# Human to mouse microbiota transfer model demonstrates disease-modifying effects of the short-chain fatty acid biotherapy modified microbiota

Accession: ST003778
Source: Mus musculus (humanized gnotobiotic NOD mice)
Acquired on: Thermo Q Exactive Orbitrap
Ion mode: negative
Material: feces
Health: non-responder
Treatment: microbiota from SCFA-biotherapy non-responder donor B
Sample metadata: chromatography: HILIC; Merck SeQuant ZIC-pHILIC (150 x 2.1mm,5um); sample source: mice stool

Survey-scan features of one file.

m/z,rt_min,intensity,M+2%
229.046,15.31,6.7e5,-
289.140,15.31,5.0e5,-
282.065,15.31,3.7e5,-
115.040,15.31,3.5e5,-
286.078,15.31,3.3e5,-
253.093,15.31,2.9e5,-
126.020,15.31,2.5e5,-
171.030,15.33,7.2e5,-
388.147,15.33,3.5e5,-
448.156,15.33,3.2e5,-
210.052,15.33,2.6e5,-
243.018,15.34,7.3e5,-
408.096,15.34,5.7e5,-
318.082,15.34,3.5e5,-
384.188,15.34,2.5e5,-
244.057,15.34,2.3e5,-
305.135,15.36,1.8e6,-
90.971,15.36,1.4e6,-
334.033,15.36,3.5e5,-
218.086,15.36,2.7e5,-
194.032,15.36,2.5e5,-
218.013,15.37,2.0e6,-
230.030,15.37,1.4e6,-
246.044,15.37,1.2e6,-
200.067,15.37,4.3e5,-
268.049,15.37,3.3e5,-
365.120,15.37,2.9e5,-
377.156,15.37,2.8e5,-
259.046,15.39,9.9e5,-
198.041,15.39,7.4e5,-
174.077,15.39,3.5e5,-
430.157,15.39,3.0e5,-
102.056,15.40,1.7e6,-
137.054,15.40,6.6e5,-
323.028,15.40,5.0e5,-
255.072,15.40,2.9e5,-
336.093,15.42,1.4e6,-
405.071,15.42,1.3e6,-
476.152,15.42,5.4e5,-
131.046,15.42,4.3e5,-
